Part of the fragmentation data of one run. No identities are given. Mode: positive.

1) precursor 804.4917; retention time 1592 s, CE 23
20-100%: 89.060 100.880 133.086 171.846 183.121 184.074 187.815 373.217

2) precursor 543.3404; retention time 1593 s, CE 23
20-100%: 114.098 174.870 532.463

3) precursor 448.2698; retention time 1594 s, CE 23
20-100%: 102.909 207.117 217.896 282.180

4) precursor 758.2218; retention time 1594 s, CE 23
20-100%: 239.095 281.051 299.062 355.070 359.028 415.037 429.088 503.107
0-20%: 221.085 225.043

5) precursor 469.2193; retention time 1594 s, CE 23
20-100%: 469.219
0-20%: 54.903 297.933

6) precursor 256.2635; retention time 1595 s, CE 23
20-100%: 256.263

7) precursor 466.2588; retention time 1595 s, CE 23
20-100%: 160.159 180.971 204.838 256.231 260.725 266.015 345.037 401.367

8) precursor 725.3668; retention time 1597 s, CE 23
20-100%: 725.367
0-20%: 88.978 141.950 229.059 253.831 259.922 320.717 327.395 361.733 404.137

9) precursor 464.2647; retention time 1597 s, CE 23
20-100%: 70.940 72.954 138.906 191.047 218.946 388.073

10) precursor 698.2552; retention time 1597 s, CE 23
20-100%: 119.115 190.832 225.027 239.095 295.104 369.122 454.981 485.555 491.745 558.181

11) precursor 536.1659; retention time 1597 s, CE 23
20-100%: 125.847 131.943 167.957 230.195 281.052 299.062 395.056 415.035 503.107

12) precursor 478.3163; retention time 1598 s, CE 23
20-100%: 85.975 86.922 128.875 238.004 385.994 459.758

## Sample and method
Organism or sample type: Homo sapiens
Mass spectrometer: Thermo Orbitrap Exploris 240
Strain: HFF-hTERT fibroblasts
Treatment: HCMV infection (TB40/E-GFP)
Time: 72 hours post infection
Material: cultured fibroblast cells
Project: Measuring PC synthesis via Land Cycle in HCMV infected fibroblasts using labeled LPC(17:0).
